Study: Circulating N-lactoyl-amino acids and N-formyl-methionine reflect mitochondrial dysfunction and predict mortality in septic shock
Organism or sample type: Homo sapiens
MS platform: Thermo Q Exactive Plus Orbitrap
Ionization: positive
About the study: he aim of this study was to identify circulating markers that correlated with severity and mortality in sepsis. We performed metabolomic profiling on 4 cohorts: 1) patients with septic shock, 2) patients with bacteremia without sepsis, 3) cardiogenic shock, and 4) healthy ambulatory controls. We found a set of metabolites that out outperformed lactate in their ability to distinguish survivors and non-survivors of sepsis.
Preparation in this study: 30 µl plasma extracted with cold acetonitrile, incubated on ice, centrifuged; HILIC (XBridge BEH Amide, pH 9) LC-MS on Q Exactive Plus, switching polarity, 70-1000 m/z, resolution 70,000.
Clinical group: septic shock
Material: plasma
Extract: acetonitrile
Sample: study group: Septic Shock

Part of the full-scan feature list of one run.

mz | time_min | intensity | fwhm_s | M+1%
124.087 | 1.40 | 9.4e7 | 5 | -
99.055 | 1.40 | 6.5e6 | 5 | -
88.076 | 1.43 | 1.8e6 | 5 | -
118.123 | 1.43 | 1.8e6 | 5 | -
163.133 | 1.44 | 4.1e7 | 3 | 9
324.228 | 1.44 | 9.5e6 | 5 | 20
383.208 | 1.44 | 5.9e6 | 3 | -
107.070 | 1.44 | 5.7e6 | 3 | -
180.159 | 1.44 | 4.7e6 | 3 | -
235.180 | 1.44 | 2.6e6 | 3 | -
251.139 | 1.46 | 1.2e9 | 6 | 14
91.054 | 1.46 | 2.1e8 | 5 | 7
108.081 | 1.46 | 1.8e8 | 6 | 7
296.197 | 1.46 | 1.1e8 | 5 | 16
338.151 | 1.46 | 6.9e7 | 5 | 16
219.113 | 1.46 | 4.9e7 | 6 | 12
144.065 | 1.46 | 2.4e7 | 6 | 6
116.071 | 1.46 | 1.8e7 | 6 | 7
273.121 | 1.46 | 1.4e7 | 7 | 15
232.027 | 1.46 | 1.4e7 | 5 | 6
252.136 | 1.46 | 8.8e6 | 6 | -
309.192 | 1.46 | 7.0e6 | 5 | 15
501.270 | 1.46 | 6.6e6 | 5 | 27
177.102 | 1.46 | 6.1e6 | 6 | 11
289.095 | 1.46 | 5.1e6 | 5 | 11
523.252 | 1.46 | 4.0e6 | 6 | 32
249.054 | 1.46 | 2.0e6 | 5 | -
132.081 | 1.46 | 1.9e6 | 5 | -
160.075 | 1.46 | 1.6e6 | 6 | -
210.112 | 1.46 | 1.6e6 | 5 | -
233.128 | 1.46 | 1.4e6 | 5 | 14
585.270 | 1.46 | 1.3e6 | 6 | -
234.113 | 1.46 | 1.3e6 | 5 | -
834.599 | 1.48 | 1.7e7 | 6 | 52
832.584 | 1.48 | 5.1e6 | 6 | 52
792.589 | 1.48 | 3.0e6 | 6 | 54
818.605 | 1.48 | 1.9e6 | 5 | 59
820.620 | 1.48 | 1.9e6 | 6 | 51
87.061 | 1.48 | 1.7e6 | 3 | -
822.635 | 1.48 | 1.3e6 | 5 | 43
782.569 | 1.50 | 1.3e8 | 7 | 49
810.599 | 1.50 | 6.7e7 | 6 | 47
808.584 | 1.50 | 5.5e7 | 6 | 50
806.568 | 1.50 | 5.1e7 | 6 | 50
780.553 | 1.50 | 1.9e7 | 6 | 48
836.614 | 1.50 | 9.7e6 | 6 | 50
794.604 | 1.50 | 9.4e6 | 6 | 49
768.588 | 1.50 | 4.7e6 | 6 | 47
766.574 | 1.50 | 4.1e6 | 6 | 53
90.065 | 1.50 | 2.9e6 | 5 | -
89.841 | 1.50 | 2.3e6 | 6 | -
796.583 | 1.50 | 1.9e6 | 6 | 56
90.176 | 1.50 | 1.3e6 | 6 | -
804.553 | 1.50 | 1.2e6 | 5 | 41
784.584 | 1.52 | 9.6e7 | 7 | 43
87.174 | 1.52 | 4.3e6 | 7 | -
84.507 | 1.52 | 2.5e6 | 3 | -
770.604 | 1.52 | 1.9e6 | 8 | 42
87.286 | 1.52 | 1.8e6 | 5 | -
87.510 | 1.52 | 1.4e6 | 5 | -
422.203 | 1.52 | 1.2e6 | 6 | -
172.072 | 1.54 | 3.9e8 | 6 | 7
786.599 | 1.54 | 6.8e7 | 10 | 47
756.553 | 1.54 | 1.8e7 | 7 | 50
128.045 | 1.54 | 1.6e7 | 5 | 4
173.069 | 1.54 | 4.4e6 | 6 | 6
87.398 | 1.54 | 3.0e6 | 5 | -
772.584 | 1.54 | 2.6e6 | 8 | 51
184.073 | 1.54 | 2.4e6 | 12 | -
152.070 | 1.54 | 2.3e6 | 7 | -
744.589 | 1.54 | 2.0e6 | 8 | 37
768.552 | 1.54 | 1.4e6 | 9 | 37
742.574 | 1.54 | 1.2e6 | 9 | 48
758.569 | 1.56 | 2.6e8 | 8 | 46
84.284 | 1.56 | 1.4e7 | 7 | -
84.395 | 1.56 | 6.3e6 | 7 | -
459.260 | 1.56 | 3.4e6 | 6 | 28
760.583 | 1.58 | 1.2e8 | 9 | 40
209.128 | 1.58 | 2.7e7 | 6 | 12
732.553 | 1.58 | 1.3e7 | 8 | 49
84.508 | 1.58 | 5.4e6 | 7 | -
730.537 | 1.58 | 3.2e6 | 7 | 47
84.283 | 1.58 | 2.6e6 | 6 | -
84.619 | 1.58 | 2.3e6 | 7 | -
744.553 | 1.58 | 2.2e6 | 8 | 43
706.537 | 1.58 | 1.6e6 | 6 | 48
746.604 | 1.58 | 1.5e6 | 9 | 42
746.568 | 1.58 | 1.4e6 | 8 | 52
87.510 | 1.58 | 1.4e6 | 6 | -
188.066 | 1.62 | 6.5e7 | 5 | 6
237.123 | 1.62 | 5.4e7 | 3 | 14
91.054 | 1.62 | 2.4e7 | 5 | -
703.574 | 1.62 | 1.5e7 | 5 | 47
403.361 | 1.62 | 1.4e7 | 3 | 23
701.558 | 1.62 | 1.0e7 | 5 | 43
114.091 | 1.62 | 4.9e6 | 7 | 6
426.357 | 1.62 | 4.6e6 | 3 | 33
207.149 | 1.62 | 4.5e6 | 6 | 13
306.081 | 1.62 | 4.2e6 | 3 | -
729.590 | 1.62 | 3.9e6 | 5 | 45
282.181 | 1.62 | 3.3e6 | 3 | -
675.543 | 1.62 | 3.0e6 | 5 | 38
308.078 | 1.62 | 2.8e6 | 3 | -
424.342 | 1.62 | 2.6e6 | 3 | 29
266.165 | 1.62 | 2.0e6 | 6 | -
388.197 | 1.62 | 1.9e6 | 3 | -
400.342 | 1.62 | 1.6e6 | 3 | -
259.105 | 1.62 | 1.6e6 | 3 | -
275.039 | 1.62 | 1.6e6 | 3 | -
381.367 | 1.64 | 1.9e7 | 5 | 21
811.666 | 1.64 | 3.0e6 | 6 | 52
74.096 | 1.64 | 2.8e6 | 7 | -
809.649 | 1.64 | 1.4e6 | 6 | 39
126.091 | 1.68 | 8.8e8 | 8 | -
154.093 | 1.68 | 1.8e6 | 13 | -
154.080 | 1.68 | 1.7e6 | 12 | -
524.371 | 1.69 | 1.2e7 | 6 | 28
522.355 | 1.69 | 1.1e7 | 5 | 27
544.339 | 1.69 | 3.5e6 | 5 | 30
546.355 | 1.69 | 1.5e6 | 5 | 41
154.092 | 1.69 | 1.3e6 | 6 | -
496.340 | 1.71 | 4.9e7 | 5 | 27
520.340 | 1.71 | 7.8e6 | 5 | 28
268.109 | 1.71 | 3.4e6 | 14 | 15
342.264 | 1.71 | 1.5e6 | 5 | 19
494.324 | 1.73 | 1.4e6 | 5 | 22
313.167 | 1.73 | 1.3e6 | 7 | -
312.135 | 1.77 | 1.9e7 | 9 | 13
126.086 | 1.77 | 7.0e6 | 12 | -
216.171 | 1.77 | 5.4e6 | 17 | 12
357.193 | 1.77 | 3.6e6 | 7 | 17
126.098 | 1.77 | 3.2e6 | 13 | 13
370.188 | 1.77 | 1.9e6 | 7 | 17
126.044 | 1.77 | 1.7e6 | 11 | -
126.108 | 1.77 | 1.6e6 | 6 | -
155.083 | 1.77 | 1.3e6 | 13 | -
171.113 | 1.79 | 3.1e8 | 13 | 9
154.086 | 1.79 | 2.9e8 | 13 | 9
127.095 | 1.79 | 7.6e7 | 13 | 3
193.095 | 1.79 | 2.9e7 | 15 | 8
98.096 | 1.79 | 1.3e7 | 13 | 6
126.096 | 1.79 | 7.3e6 | 13 | 6
126.088 | 1.79 | 5.6e6 | 12 | -
209.069 | 1.79 | 2.8e6 | 17 | 11
172.110 | 1.79 | 2.4e6 | 13 | -
126.140 | 1.79 | 1.6e6 | 7 | -
124.076 | 1.79 | 1.5e6 | 14 | -
126.099 | 1.79 | 1.3e6 | 14 | -
169.097 | 1.81 | 2.0e6 | 24 | -
403.361 | 1.83 | 3.3e6 | 7 | 24
100.076 | 1.85 | 1.0e7 | 8 | 6
381.367 | 1.87 | 5.6e6 | 8 | 23
245.070 | 1.91 | 1.1e7 | 12 | 8
207.059 | 1.95 | 2.3e6 | 16 | 13
416.285 | 1.95 | 1.2e6 | 16 | 20
388.254 | 1.99 | 9.3e7 | 17 | 18
300.202 | 1.99 | 7.6e6 | 14 | 14
327.201 | 1.99 | 5.1e6 | 16 | 17
371.227 | 1.99 | 3.7e6 | 17 | 19
283.175 | 1.99 | 3.3e6 | 13 | 13
239.149 | 1.99 | 2.2e6 | 13 | 11
432.280 | 2.01 | 8.3e7 | 18 | 19
476.307 | 2.01 | 6.1e7 | 18 | 23
344.228 | 2.01 | 4.7e7 | 16 | 16
520.333 | 2.01 | 3.5e7 | 18 | -
522.338 | 2.01 | 1.6e6 | 19 | 17
415.253 | 2.01 | 1.5e6 | 16 | 22
185.128 | 2.05 | 4.5e7 | 13 | 10
564.359 | 2.05 | 1.7e7 | 19 | 27
143.082 | 2.05 | 2.2e6 | 12 | 8
393.209 | 2.05 | 1.2e6 | 18 | 20
521.336 | 2.09 | 8.3e6 | 19 | -
608.385 | 2.11 | 6.4e6 | 22 | 29
652.411 | 2.13 | 2.0e6 | 22 | 35
243.055 | 2.13 | 1.8e6 | 28 | 9
496.340 | 2.15 | 1.6e7 | 24 | 27
187.108 | 2.15 | 1.3e7 | 12 | 9
170.081 | 2.15 | 7.3e6 | 12 | 9
114.091 | 2.15 | 4.3e6 | 12 | 6
524.371 | 2.15 | 3.4e6 | 26 | -
428.069 | 2.15 | 3.3e6 | 19 | 16
159.076 | 2.15 | 1.6e6 | 13 | 8
142.086 | 2.17 | 1.3e7 | 12 | 7
209.090 | 2.17 | 4.1e6 | 13 | 8
232.166 | 2.17 | 1.8e6 | 14 | 12
104.071 | 2.21 | 1.2e6 | 11 | 6
153.066 | 2.27 | 2.7e7 | 13 | 7
522.355 | 2.27 | 2.4e6 | 27 | -
316.248 | 2.29 | 2.8e6 | 24 | -
136.039 | 2.31 | 1.5e6 | 11 | 8
183.113 | 2.33 | 1.7e6 | 12 | 10
175.048 | 2.40 | 1.3e6 | 10 | 8
314.233 | 2.42 | 3.7e6 | 24 | 18
270.125 | 2.48 | 1.6e6 | 8 | 13
96.044 | 2.57 | 2.0e6 | 14 | 6
121.072 | 2.59 | 2.5e6 | 9 | 2
172.040 | 2.61 | 1.7e6 | 8 | 6
116.071 | 2.74 | 1.8e6 | 10 | 5
74.096 | 2.74 | 1.5e6 | 77 | -
310.201 | 2.80 | 2.3e6 | 24 | 18
291.236 | 2.86 | 1.3e7 | 20 | 16
288.217 | 2.86 | 2.4e6 | 20 | 15
183.074 | 2.86 | 1.5e6 | 11 | 6
91.054 | 2.99 | 2.0e6 | 10 | 7
348.097 | 2.99 | 1.2e6 | 13 | 14
186.051 | 3.01 | 1.4e6 | 25 | 6
218.048 | 3.08 | 1.7e6 | 13 | 8
159.028 | 3.10 | 5.7e6 | 6 | 5
392.123 | 3.14 | 2.0e6 | 6 | 16
428.194 | 3.14 | 1.6e6 | 6 | 18
137.046 | 3.16 | 6.7e7 | 5 | 6
370.141 | 3.16 | 2.3e7 | 6 | 17
286.201 | 3.16 | 1.6e7 | 12 | 16
326.115 | 3.16 | 2.8e6 | 19 | 14
250.105 | 3.18 | 5.2e6 | 6 | 9
113.035 | 3.18 | 3.8e6 | 7 | 4
483.200 | 3.20 | 6.7e6 | 11 | 20
114.062 | 3.24 | 4.4e6 | 8 | 4
114.071 | 3.24 | 2.0e6 | 14 | -
152.143 | 3.26 | 1.0e8 | 6 | 11
227.125 | 3.26 | 4.5e7 | 9 | 9
135.117 | 3.26 | 3.3e7 | 6 | 10
265.202 | 3.26 | 4.1e6 | 6 | 13
114.066 | 3.30 | 6.4e8 | 12 | 0
115.070 | 3.30 | 3.0e7 | 9 | 2
115.063 | 3.30 | 7.3e6 | 11 | 4
118.086 | 3.30 | 1.3e6 | 28 | -
166.072 | 3.34 | 4.1e6 | 6 | 7
115.050 | 3.40 | 1.7e6 | 9 | 4
260.186 | 3.42 | 3.8e6 | 10 | 15
247.092 | 3.42 | 1.9e6 | 9 | 10
100.112 | 3.46 | 1.3e6 | 5 | 8
271.093 | 3.48 | 2.9e6 | 10 | 12
116.107 | 3.48 | 1.2e6 | 5 | 6
181.053 | 3.56 | 3.4e6 | 8 | 6
370.141 | 3.58 | 2.8e7 | 13 | 17
158.154 | 3.67 | 1.2e6 | 6 | 9
338.050 | 3.69 | 4.2e6 | 20 | -
340.047 | 3.69 | 3.3e6 | 20 | -
336.053 | 3.69 | 2.2e6 | 20 | -
446.054 | 3.69 | 1.7e6 | 20 | -
265.118 | 3.71 | 7.8e6 | 5 | 14
713.067 | 3.71 | 5.5e6 | 24 | 11
711.070 | 3.71 | 4.6e6 | 24 | 12
304.212 | 3.71 | 2.4e6 | 9 | 16
444.057 | 3.71 | 1.6e6 | 21 | -
342.044 | 3.71 | 1.3e6 | 20 | -
709.073 | 3.73 | 2.4e6 | 24 | 10
717.061 | 3.73 | 2.4e6 | 24 | 7
149.081 | 3.73 | 1.2e6 | 5 | 6
172.097 | 3.75 | 9.5e7 | 5 | 9
126.091 | 3.75 | 5.9e7 | 5 | 8
154.086 | 3.75 | 3.3e6 | 5 | 7
313.085 | 3.75 | 2.1e6 | 5 | 13
121.028 | 3.79 | 4.1e6 | 6 | 8
196.060 | 3.79 | 1.6e6 | 6 | 11
130.061 | 3.79 | 1.3e6 | 9 | 4
255.227 | 3.81 | 3.5e7 | 7 | 12
246.170 | 3.83 | 3.2e6 | 11 | 12
146.027 | 3.85 | 7.8e6 | 8 | 6
257.226 | 3.87 | 1.6e6 | 5 | 19
214.063 | 3.91 | 2.1e6 | 6 | 11
122.081 | 3.91 | 1.6e6 | 10 | 4
253.118 | 3.98 | 1.5e6 | 6 | 13
209.129 | 3.98 | 1.3e6 | 6 | 11
118.123 | 4.00 | 5.8e6 | 6 | 7
118.086 | 4.04 | 1.5e6 | 42 | -
249.061 | 4.06 | 2.3e6 | 8 | 12
159.092 | 4.06 | 1.3e6 | 6 | -
205.097 | 4.08 | 4.3e7 | 7 | 12
188.071 | 4.08 | 2.9e7 | 7 | 12
227.079 | 4.08 | 8.2e6 | 6 | 12
175.071 | 4.08 | 5.9e6 | 7 | 8
243.053 | 4.08 | 4.8e6 | 8 | 12
118.065 | 4.08 | 2.8e6 | 5 | 9
259.049 | 4.10 | 1.7e7 | 5 | 8
166.086 | 4.12 | 4.2e8 | 6 | 10
120.081 | 4.12 | 1.8e8 | 6 | 8
103.054 | 4.12 | 1.4e7 | 6 | 8
149.060 | 4.12 | 4.1e6 | 6 | 9
131.049 | 4.12 | 3.5e6 | 6 | 10
107.049 | 4.12 | 2.1e6 | 7 | 7
118.086 | 4.12 | 2.0e6 | 5 | -
666.390 | 4.12 | 1.9e6 | 6 | 32
167.083 | 4.12 | 1.7e6 | 6 | -
91.054 | 4.12 | 1.4e6 | 6 | 10
232.154 | 4.14 | 4.4e7 | 6 | 12
235.173 | 4.14 | 3.9e7 | 6 | 12
578.338 | 4.14 | 2.0e7 | 6 | 24
209.092 | 4.14 | 1.5e7 | 7 | 9
231.074 | 4.14 | 6.9e6 | 6 | 11
622.364 | 4.14 | 6.4e6 | 5 | 30
192.065 | 4.14 | 3.3e6 | 6 | 12
210.050 | 4.14 | 2.4e6 | 9 | 11
188.092 | 4.14 | 1.5e6 | 6 | -
94.065 | 4.14 | 1.4e6 | 7 | -
534.312 | 4.16 | 5.5e7 | 5 | 24
539.267 | 4.16 | 2.0e6 | 5 | 24
490.286 | 4.18 | 9.1e7 | 5 | 22
495.241 | 4.18 | 4.8e6 | 5 | 24
290.134 | 4.18 | 1.9e6 | 10 | 12
511.215 | 4.18 | 1.4e6 | 5 | 24
446.260 | 4.20 | 1.2e8 | 5 | 20
86.096 | 4.20 | 1.3e7 | 3 | -
451.215 | 4.20 | 8.8e6 | 5 | 18
467.189 | 4.20 | 2.2e6 | 5 | 18
429.233 | 4.20 | 1.2e6 | 5 | 20
402.233 | 4.22 | 1.4e8 | 6 | 18
385.207 | 4.22 | 4.0e6 | 6 | 17
407.189 | 4.24 | 1.3e7 | 6 | 20
300.155 | 4.24 | 3.6e6 | 5 | 15
423.162 | 4.24 | 3.1e6 | 6 | 22
132.102 | 4.25 | 1.8e8 | 7 | 0
358.207 | 4.25 | 1.2e8 | 6 | 16
86.096 | 4.25 | 5.4e7 | 7 | 6
363.162 | 4.25 | 1.7e7 | 5 | 16
133.105 | 4.25 | 1.2e7 | 7 | 3
341.181 | 4.25 | 8.8e6 | 6 | 15
379.136 | 4.25 | 3.0e6 | 5 | 18
176.066 | 4.25 | 1.3e6 | 5 | 8
314.181 | 4.27 | 5.7e7 | 5 | 13
297.154 | 4.27 | 1.5e7 | 5 | 12
319.136 | 4.27 | 1.3e7 | 5 | 13
335.110 | 4.27 | 1.4e6 | 5 | -
188.067 | 4.27 | 1.2e6 | 5 | -
267.059 | 4.29 | 6.9e6 | 6 | 11
212.103 | 4.29 | 1.7e6 | 5 | 10
355.207 | 4.29 | 1.3e6 | 6 | 18
253.128 | 4.33 | 4.0e7 | 5 | 11
270.155 | 4.33 | 4.0e7 | 5 | 11
275.110 | 4.33 | 2.2e7 | 5 | 11
241.070 | 4.33 | 7.2e6 | 6 | 17
481.132 | 4.33 | 5.5e6 | 7 | 21
311.181 | 4.33 | 3.8e6 | 5 | 14
298.186 | 4.33 | 2.6e6 | 5 | 13
503.114 | 4.33 | 2.4e6 | 5 | 22
291.084 | 4.33 | 1.7e6 | 5 | 13
235.118 | 4.33 | 1.5e6 | 5 | 10
576.106 | 4.33 | 1.2e6 | 6 | 21
133.061 | 4.35 | 1.9e7 | 6 | 5
191.114 | 4.35 | 4.4e6 | 6 | 7
242.100 | 4.35 | 4.4e6 | 6 | 9
155.043 | 4.35 | 4.2e6 | 6 | 5
220.118 | 4.35 | 3.3e6 | 6 | 10
142.086 | 4.35 | 2.0e6 | 7 | 7
276.180 | 4.35 | 1.5e6 | 6 | 13
111.053 | 4.35 | 1.2e6 | 6 | -
231.084 | 4.37 | 1.4e7 | 4 | 8
202.119 | 4.37 | 5.6e6 | 10 | 8
209.102 | 4.39 | 1.9e7 | 5 | 9
226.128 | 4.39 | 3.7e6 | 5 | 9
163.096 | 4.39 | 2.0e6 | 5 | 8
254.160 | 4.39 | 2.0e6 | 5 | 10
246.108 | 4.39 | 1.4e6 | 6 | 10
182.079 | 4.39 | 1.2e6 | 5 | -
100.076 | 4.41 | 3.7e6 | 5 | 5
160.097 | 4.41 | 1.5e6 | 5 | 7
132.102 | 4.43 | 9.2e7 | 6 | 7
86.096 | 4.43 | 4.4e7 | 6 | 0
87.100 | 4.43 | 2.6e6 | 6 | -
221.045 | 4.43 | 1.5e6 | 6 | 6
130.086 | 4.45 | 1.9e7 | 5 | 6
104.107 | 4.45 | 5.3e6 | 5 | -
84.081 | 4.45 | 2.9e6 | 5 | 6
348.104 | 4.45 | 2.3e6 | 6 | 13
139.050 | 4.51 | 2.4e7 | 6 | 6
244.079 | 4.51 | 5.5e6 | 10 | 9
187.058 | 4.51 | 3.9e6 | 6 | 6
175.058 | 4.51 | 2.2e6 | 5 | 5
104.107 | 4.53 | 1.1e8 | 8 | 5
114.055 | 4.53 | 1.7e6 | 4 | 7
86.060 | 4.53 | 1.4e6 | 6 | 4
221.158 | 4.56 | 2.8e7 | 6 | 10
150.058 | 4.56 | 2.5e7 | 6 | 5
218.139 | 4.56 | 1.9e7 | 6 | 10
133.032 | 4.56 | 6.8e6 | 6 | 5
503.114 | 4.60 | 8.5e6 | 10 | 21
374.035 | 4.60 | 4.0e6 | 8 | 13
418.025 | 4.60 | 1.7e6 | 8 | 16
241.070 | 4.61 | 1.4e8 | 6 | 22
481.132 | 4.61 | 1.4e8 | 6 | 22
242.068 | 4.61 | 1.2e7 | 6 | 21
396.043 | 4.61 | 2.3e6 | 6 | 13
105.111 | 4.61 | 2.0e6 | 5 | -
898.149 | 4.61 | 1.9e6 | 5 | 42
743.176 | 4.61 | 1.4e6 | 7 | 71
983.239 | 4.61 | 1.3e6 | 6 | 56
598.211 | 4.63 | 3.1e6 | 5 | 29
961.257 | 4.63 | 1.6e6 | 6 | 63
491.114 | 4.63 | 1.3e6 | 5 | -
118.086 | 4.65 | 3.3e8 | 7 | 0
235.165 | 4.65 | 3.1e7 | 5 | 11
257.147 | 4.65 | 2.5e7 | 5 | 10
119.090 | 4.65 | 1.9e7 | 6 | 2
140.068 | 4.65 | 8.1e6 | 6 | 6
221.186 | 4.65 | 4.2e6 | 6 | 13
144.102 | 4.73 | 1.7e7 | 6 | 8
176.139 | 4.73 | 6.2e6 | 8 | 8
104.107 | 4.77 | 7.9e7 | 6 | -
411.049 | 4.77 | 2.4e6 | 7 | 10
